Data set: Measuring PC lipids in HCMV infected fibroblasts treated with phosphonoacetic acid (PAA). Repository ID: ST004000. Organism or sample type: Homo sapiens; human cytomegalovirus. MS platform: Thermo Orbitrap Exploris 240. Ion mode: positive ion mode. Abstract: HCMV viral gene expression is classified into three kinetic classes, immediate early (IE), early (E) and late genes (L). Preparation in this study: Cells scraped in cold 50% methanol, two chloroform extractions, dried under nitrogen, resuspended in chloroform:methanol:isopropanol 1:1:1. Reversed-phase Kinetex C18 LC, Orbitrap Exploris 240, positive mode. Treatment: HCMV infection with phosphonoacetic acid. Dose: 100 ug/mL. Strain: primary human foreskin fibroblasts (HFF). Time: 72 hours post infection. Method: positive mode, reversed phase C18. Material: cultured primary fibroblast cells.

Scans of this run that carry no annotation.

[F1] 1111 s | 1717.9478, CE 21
Peak m/z = 1445.848; 1183.226; 780.614; 621.068; 210.216; 198.027; 190.570; 182.269; 154.790
int = 979; 1000; 988; 918; 760; 905; 906; 848; 879

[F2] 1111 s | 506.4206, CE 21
Peak m/z = 393.693; 293.721; 216.822; 158.206; 116.107; 57.924
int = 358; 320; 321; 318; 1000; 313

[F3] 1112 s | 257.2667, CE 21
Peak m/z = 257.267; 196.005; 195.013; 190.849; 133.019; 80.996; 61.067
int = 1000; 12; 25; 10; 9; 8; 9

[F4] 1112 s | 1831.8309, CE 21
Peak m/z = 426.535; 243.322; 222.551; 219.448; 169.655
int = 810; 1000; 683; 793; 752

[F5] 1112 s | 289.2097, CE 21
Peak m/z = 119.149; 88.112; 77.030
int = 122; 1000; 101

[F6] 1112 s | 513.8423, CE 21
Peak m/z = 486.008; 471.797; 408.786; 371.035; 368.908; 339.122; 178.799; 178.112; 144.983; 61.006
int = 868; 874; 1000; 754; 838; 760; 763; 740; 735; 780

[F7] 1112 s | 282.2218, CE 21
Peak m/z = 282.222; 157.938; 129.937; 109.847; 109.140; 60.921
int = 1000; 38; 36; 35; 46; 33

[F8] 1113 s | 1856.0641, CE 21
Peak m/z = 1841.953; 855.703; 158.847
int = 1000; 793; 710

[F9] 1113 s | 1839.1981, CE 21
Peak m/z = 1183.136; 252.488; 192.342; 179.015
int = 1000; 885; 761; 867

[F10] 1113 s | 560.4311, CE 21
Peak m/z = 527.546; 203.085; 170.154; 79.061
int = 180; 1000; 415; 177

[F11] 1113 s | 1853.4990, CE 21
Peak m/z = 1594.103; 1414.832; 1031.096; 841.887; 589.670; 544.198; 294.816; 196.358; 184.044; 159.760
int = 935; 877; 1000; 913; 972; 981; 866; 910; 861; 862

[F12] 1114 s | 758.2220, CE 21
Peak m/z = 758.221; 503.106; 429.088; 415.037; 359.028; 355.070; 299.061; 281.050; 239.094; 149.045
int = 1000; 95; 99; 143; 139; 135; 284; 169; 84; 94

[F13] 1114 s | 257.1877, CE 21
Peak m/z = 257.187; 196.005; 195.013; 135.963; 92.956; 60.979
int = 1000; 10; 32; 8; 8; 9

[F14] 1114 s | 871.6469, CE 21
Peak m/z = 632.716; 564.581; 509.494; 209.201; 143.976; 143.076
int = 82; 76; 82; 1000; 80; 89

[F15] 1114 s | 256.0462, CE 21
Peak m/z = 256.046; 194.009; 125.107
int = 1000; 670; 98

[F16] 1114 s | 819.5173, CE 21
Peak m/z = 661.957; 478.067; 231.869; 129.089; 112.147
int = 881; 1000; 943; 795; 727

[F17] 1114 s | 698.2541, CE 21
Peak m/z = 698.254; 517.672; 451.968; 369.123; 295.103; 239.096; 221.084; 166.888; 122.004; 74.096
int = 1000; 273; 251; 394; 360; 303; 502; 288; 276; 247

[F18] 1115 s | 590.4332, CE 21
Peak m/z = 590.431; 288.098; 265.207; 151.865; 128.974; 102.128
int = 337; 142; 123; 127; 137; 1000

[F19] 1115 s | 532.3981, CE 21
Peak m/z = 501.487; 399.018; 320.029; 181.976; 168.988; 142.123; 126.936; 82.054
int = 254; 247; 257; 230; 260; 1000; 233; 254

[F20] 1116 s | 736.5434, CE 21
Peak m/z = 736.543; 663.453; 607.393; 551.329; 543.672; 495.264; 88.013
int = 1000; 129; 152; 104; 29; 41; 25

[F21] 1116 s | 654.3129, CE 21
Peak m/z = 644.623; 624.664; 616.317; 566.636; 370.668; 324.707; 255.921; 236.799; 126.863; 88.112
int = 145; 163; 155; 170; 159; 160; 137; 142; 130; 1000

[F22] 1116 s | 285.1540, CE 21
Peak m/z = 285.154; 279.093; 243.107; 241.092; 208.826; 201.060; 159.014; 116.966; 94.047; 52.075
int = 962; 112; 1000; 170; 135; 469; 603; 364; 127; 110

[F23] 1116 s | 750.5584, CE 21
Peak m/z = 750.558; 88.112
int = 568; 1000

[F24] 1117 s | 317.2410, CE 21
Peak m/z = 308.178; 229.285; 126.962; 102.128; 98.932; 62.968
int = 100; 106; 81; 1000; 102; 80

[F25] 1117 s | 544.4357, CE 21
Peak m/z = 227.084; 203.860; 103.130; 91.906; 71.910
int = 1000; 438; 553; 433; 434

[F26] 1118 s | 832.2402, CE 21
Peak m/z = 832.241; 429.088; 359.030; 355.069; 299.063; 281.051; 239.095; 221.085; 178.213; 149.045
int = 1000; 79; 56; 441; 127; 53; 72; 116; 54; 62

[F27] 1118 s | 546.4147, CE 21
Peak m/z = 417.124; 156.139; 118.914; 116.034; 94.865
int = 381; 1000; 365; 376; 357

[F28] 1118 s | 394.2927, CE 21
Peak m/z = 209.117; 151.028; 150.027; 149.023; 132.966; 62.071
int = 946; 656; 1000; 551; 356; 345

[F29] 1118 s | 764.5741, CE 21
Peak m/z = 764.574; 102.128
int = 372; 1000

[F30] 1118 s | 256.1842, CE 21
Peak m/z = 256.184; 194.009; 88.076
int = 1000; 39; 5

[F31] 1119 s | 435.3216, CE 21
Peak m/z = 435.325; 377.090; 351.928; 319.751; 205.789; 173.072; 143.876; 91.065; 81.982
int = 1000; 304; 303; 272; 296; 356; 310; 288; 270

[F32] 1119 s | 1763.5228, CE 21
Peak m/z = 1615.382; 1051.020; 1005.174; 1001.835; 659.101; 535.137; 535.087; 463.885; 385.478; 241.542
int = 1000; 500; 471; 474; 561; 528; 546; 494; 551; 470

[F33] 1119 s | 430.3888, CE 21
Peak m/z = 430.388; 293.027; 243.882; 174.075; 167.846; 158.964; 98.984; 65.989; 64.977; 60.081
int = 109; 68; 78; 71; 65; 1000; 92; 67; 167; 154

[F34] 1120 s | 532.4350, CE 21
Peak m/z = 194.793; 142.159; 142.123; 87.934
int = 271; 289; 1000; 275

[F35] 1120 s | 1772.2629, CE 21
Peak m/z = 1108.564; 1082.447; 1064.416; 1029.144; 937.889; 494.329; 304.911; 256.181; 223.273; 197.029
int = 819; 891; 887; 1000; 870; 863; 800; 807; 818; 876

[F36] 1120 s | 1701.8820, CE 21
Peak m/z = 1439.956; 572.888; 465.968; 236.955; 184.180; 172.616
int = 987; 904; 1000; 997; 846; 881

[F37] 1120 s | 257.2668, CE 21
Peak m/z = 257.267; 238.895; 220.055; 215.151; 196.006; 195.012; 73.895; 53.928
int = 1000; 10; 9; 11; 10; 30; 9; 10

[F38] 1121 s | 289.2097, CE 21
Peak m/z = 202.090; 97.954; 88.112; 58.076
int = 184; 136; 1000; 109

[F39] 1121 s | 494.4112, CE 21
Peak m/z = 333.780; 278.881; 250.059; 179.109; 103.131; 102.128; 88.112; 86.045
int = 300; 323; 287; 280; 750; 1000; 341; 281

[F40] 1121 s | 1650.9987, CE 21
Peak m/z = 1577.979; 1479.364; 1091.253; 829.739; 625.002; 389.297; 325.027; 258.711; 226.465; 160.911
int = 984; 811; 989; 832; 1000; 756; 829; 955; 793; 815

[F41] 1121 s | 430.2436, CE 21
Peak m/z = 430.243; 274.977; 243.918; 158.964; 98.984; 84.865; 83.001; 64.978; 60.081
int = 1000; 86; 73; 847; 138; 76; 76; 121; 214

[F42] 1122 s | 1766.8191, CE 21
Peak m/z = 897.612; 478.335; 356.704; 340.254; 238.140; 200.508
int = 940; 956; 783; 1000; 922; 825

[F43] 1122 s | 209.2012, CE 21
Peak m/z = 209.201; 149.023
int = 1000; 35

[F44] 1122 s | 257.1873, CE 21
Peak m/z = 257.188; 223.163; 196.005; 195.013; 71.983; 60.934; 60.030
int = 1000; 9; 11; 25; 9; 7; 9

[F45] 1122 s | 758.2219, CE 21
Peak m/z = 758.221; 503.108; 429.087; 415.039; 359.028; 355.070; 299.062; 281.052; 221.084; 149.045
int = 1000; 145; 155; 150; 155; 153; 313; 132; 81; 86

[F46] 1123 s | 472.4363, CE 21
Peak m/z = 402.294; 264.257; 211.980; 108.918; 102.128
int = 309; 280; 315; 330; 1000

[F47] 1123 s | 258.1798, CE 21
Peak m/z = 258.179; 239.228; 196.005; 126.885; 108.973; 90.862
int = 1000; 29; 71; 37; 29; 29

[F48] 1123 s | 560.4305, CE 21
Peak m/z = 467.503; 246.113; 238.046; 189.976; 189.205; 170.154; 121.976; 97.867
int = 332; 355; 360; 352; 352; 1000; 343; 404

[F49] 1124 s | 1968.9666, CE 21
Peak m/z = 1123.059; 824.095; 687.641; 679.293; 401.440; 295.578; 254.367; 238.884; 209.140; 154.102
int = 1000; 917; 760; 758; 729; 867; 674; 682; 683; 729

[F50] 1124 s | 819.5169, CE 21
Peak m/z = 718.037; 692.821; 429.241; 315.139; 192.972; 171.819; 156.175; 102.128; 88.112
int = 730; 615; 826; 762; 695; 826; 1000; 836; 721

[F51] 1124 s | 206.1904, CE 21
Peak m/z = 206.190; 125.108; 116.930; 116.053; 73.920; 63.884; 60.020
int = 1000; 104; 38; 42; 38; 43; 42

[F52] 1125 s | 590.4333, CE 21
Peak m/z = 590.433; 397.379; 382.233; 295.833; 263.882; 102.128; 68.913
int = 239; 145; 137; 137; 143; 1000; 130

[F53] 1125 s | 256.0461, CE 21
Peak m/z = 256.046; 194.009; 125.107
int = 1000; 593; 74

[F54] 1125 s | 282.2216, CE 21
Peak m/z = 282.222; 247.001; 203.070; 172.980; 169.040; 131.123; 92.950; 68.994
int = 1000; 41; 41; 41; 43; 44; 46; 40

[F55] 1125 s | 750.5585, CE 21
Peak m/z = 750.558; 88.112
int = 567; 1000

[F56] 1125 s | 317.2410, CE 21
Peak m/z = 203.225; 170.107; 122.017; 102.128; 53.948
int = 69; 75; 72; 1000; 67

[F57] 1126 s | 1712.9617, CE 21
Peak m/z = 1260.803; 809.211; 728.381; 303.342; 237.257
int = 1000; 956; 918; 950; 945

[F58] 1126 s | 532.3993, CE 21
Peak m/z = 491.137; 410.459; 397.904; 144.968; 142.123; 83.011; 58.898
int = 257; 221; 253; 209; 1000; 255; 220

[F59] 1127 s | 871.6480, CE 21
Peak m/z = 871.648; 638.045; 522.961; 453.201; 331.775; 280.729; 210.203; 209.201; 161.142; 123.008
int = 183; 112; 124; 98; 122; 110; 108; 1000; 116; 112

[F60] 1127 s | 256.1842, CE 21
Peak m/z = 256.184; 194.009; 125.107; 88.076
int = 1000; 41; 7; 6

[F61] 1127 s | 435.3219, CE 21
Peak m/z = 435.327; 390.251; 286.875; 233.805; 230.976; 106.021; 105.034; 72.957; 56.046
int = 1000; 504; 509; 487; 473; 481; 433; 462; 375

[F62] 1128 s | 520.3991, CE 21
Peak m/z = 297.458; 167.478; 130.884; 111.170; 99.426; 96.476; 85.305; 72.509; 68.699; 62.276
int = 824; 975; 896; 1000; 827; 903; 979; 828; 833; 865

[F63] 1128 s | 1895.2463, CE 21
Peak m/z = 1846.331; 1651.822; 1578.018; 1541.251; 1435.444; 1201.244; 319.413; 251.433; 226.741
int = 884; 730; 1000; 717; 715; 782; 739; 769; 677

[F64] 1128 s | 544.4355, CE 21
Peak m/z = 474.995; 329.238; 201.842; 93.897; 67.985
int = 810; 1000; 877; 727; 855

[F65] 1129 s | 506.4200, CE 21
Peak m/z = 503.061; 486.523; 481.892; 434.088; 279.271; 270.711; 116.107; 108.060; 102.128; 74.971
int = 453; 430; 438; 485; 453; 468; 1000; 476; 448; 426

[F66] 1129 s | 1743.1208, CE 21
Peak m/z = 1326.034; 1281.152; 1130.525; 685.737; 609.142; 378.161; 204.977; 198.059; 181.917; 158.060
int = 1000; 900; 968; 762; 812; 860; 738; 801; 690; 744

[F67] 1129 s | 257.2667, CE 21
Peak m/z = 257.267; 196.006; 195.013; 194.009; 189.926; 173.029; 151.015; 122.904; 56.072; 52.051
int = 1000; 14; 33; 12; 10; 11; 10; 10; 9; 10

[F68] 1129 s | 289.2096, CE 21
Peak m/z = 176.039; 102.128; 88.112
int = 82; 91; 1000

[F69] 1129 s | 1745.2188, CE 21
Peak m/z = 795.776; 536.944; 230.036; 201.714
int = 994; 814; 863; 1000

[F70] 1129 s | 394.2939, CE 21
Peak m/z = 394.298; 358.409; 343.868; 343.842; 306.091; 209.117; 149.023; 101.064; 84.967; 71.086
int = 386; 335; 389; 347; 356; 1000; 479; 340; 375; 394

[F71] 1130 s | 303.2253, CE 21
Peak m/z = 284.973; 209.074; 102.128; 88.112
int = 83; 89; 1000; 153

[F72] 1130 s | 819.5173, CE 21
Peak m/z = 624.997; 441.677; 405.845; 263.111; 218.913; 216.793; 149.100; 97.995
int = 1000; 957; 848; 855; 887; 803; 841; 804

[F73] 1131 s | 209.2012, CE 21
Peak m/z = 209.201; 167.034; 149.023
int = 1000; 7; 37

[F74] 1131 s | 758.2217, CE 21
Peak m/z = 758.222; 503.106; 429.089; 415.036; 359.030; 355.070; 341.018; 299.062; 281.050; 149.045
int = 1000; 141; 108; 156; 154; 150; 83; 299; 143; 81

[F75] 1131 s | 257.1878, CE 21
Peak m/z = 257.188; 195.013; 170.924; 160.933; 118.032; 91.109; 90.106
int = 1000; 31; 10; 9; 11; 8; 9

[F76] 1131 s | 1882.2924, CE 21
Peak m/z = 1739.266; 1072.659; 873.496; 677.039; 260.054; 252.918; 184.222; 182.889; 175.080; 157.044
int = 972; 1000; 787; 945; 804; 829; 716; 800; 748; 793

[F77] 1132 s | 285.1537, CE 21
Peak m/z = 285.154; 243.107; 241.091; 201.060; 199.044; 170.100; 159.013; 116.966; 90.016; 63.958
int = 1000; 854; 292; 629; 126; 106; 588; 550; 114; 106

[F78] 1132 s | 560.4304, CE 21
Peak m/z = 423.904; 177.917; 158.964; 143.871; 122.961; 96.034; 95.086; 72.896
int = 492; 450; 1000; 526; 468; 453; 482; 517

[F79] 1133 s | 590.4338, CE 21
Peak m/z = 590.432; 422.057; 319.243; 318.269; 248.183; 214.252; 132.851; 118.983; 102.128
int = 343; 133; 137; 135; 159; 127; 123; 117; 1000

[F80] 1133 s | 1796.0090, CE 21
Peak m/z = 1759.448; 1175.616; 636.535; 590.599; 524.864; 367.366; 348.451; 317.633; 299.797; 192.972
int = 1000; 547; 527; 518; 527; 566; 613; 513; 511; 493

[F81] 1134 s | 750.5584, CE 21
Peak m/z = 750.558; 88.112
int = 598; 1000

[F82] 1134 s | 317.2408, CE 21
Peak m/z = 210.268; 191.795; 103.965; 102.128; 83.057; 81.876
int = 82; 83; 82; 1000; 82; 80

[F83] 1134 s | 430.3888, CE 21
Peak m/z = 430.388; 360.028; 352.048; 295.234; 203.085; 193.830; 158.964; 119.061; 116.864; 60.081
int = 133; 64; 65; 68; 283; 65; 1000; 63; 68; 199

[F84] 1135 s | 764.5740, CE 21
Peak m/z = 764.574; 663.454; 102.128
int = 390; 21; 1000

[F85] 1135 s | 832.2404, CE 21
Peak m/z = 832.241; 608.892; 355.070; 299.062; 281.052; 255.254; 221.085; 197.146; 170.191
int = 1000; 51; 579; 178; 73; 60; 90; 57; 51

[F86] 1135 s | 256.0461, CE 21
Peak m/z = 256.046; 194.009; 125.107
int = 1000; 569; 109

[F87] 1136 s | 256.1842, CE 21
Peak m/z = 256.184; 194.009; 125.107; 88.076
int = 1000; 39; 8; 5

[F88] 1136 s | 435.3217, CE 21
Peak m/z = 435.325; 210.811; 134.040; 93.098; 75.097
int = 1000; 258; 254; 263; 280

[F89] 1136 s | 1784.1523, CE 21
Peak m/z = 1325.008; 634.084; 569.640; 347.181; 327.926; 292.798; 226.704; 223.066; 203.085; 162.138
int = 210; 206; 226; 198; 182; 208; 189; 228; 1000; 188

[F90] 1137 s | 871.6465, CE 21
Peak m/z = 871.653; 689.275; 532.839; 294.120; 209.201; 200.161
int = 137; 107; 127; 112; 1000; 101

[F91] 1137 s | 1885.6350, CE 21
Peak m/z = 1231.762; 808.396; 646.595; 201.010; 169.910
int = 984; 1000; 829; 818; 873

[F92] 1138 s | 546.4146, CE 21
Peak m/z = 531.879; 336.042; 268.188; 259.919; 161.067; 156.139; 102.948; 66.006
int = 467; 447; 453; 477; 423; 1000; 478; 537

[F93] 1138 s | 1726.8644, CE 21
Peak m/z = 1441.000
int = 1000

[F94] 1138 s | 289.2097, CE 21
Peak m/z = 229.679; 207.789; 115.742; 113.394; 91.318; 88.112; 82.419; 78.297
int = 114; 106; 96; 111; 102; 1000; 113; 96

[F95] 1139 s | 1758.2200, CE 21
Peak m/z = 1690.727; 1117.253; 1102.322; 1080.761; 1066.944; 809.550; 769.057; 237.673; 192.811; 151.168
int = 956; 1000; 762; 757; 784; 910; 732; 767; 745; 887

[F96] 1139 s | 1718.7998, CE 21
Peak m/z = 687.010; 449.470; 437.270; 381.579; 340.114; 318.937; 295.490; 285.438; 228.463
int = 827; 955; 727; 734; 1000; 863; 802; 869; 806

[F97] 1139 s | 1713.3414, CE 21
Peak m/z = 1050.540; 535.415; 432.755; 177.749; 163.723
int = 1000; 885; 791; 845; 974

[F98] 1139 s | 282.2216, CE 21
Peak m/z = 282.222; 213.235; 181.809; 98.041; 86.083; 84.015; 57.002; 51.913
int = 1000; 35; 37; 38; 35; 45; 34; 35

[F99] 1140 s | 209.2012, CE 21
Peak m/z = 209.201; 167.033; 149.023
int = 1000; 7; 34

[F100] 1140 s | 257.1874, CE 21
Peak m/z = 257.188; 195.013; 194.009; 94.029; 53.037; 53.003
int = 1000; 24; 12; 9; 8; 9
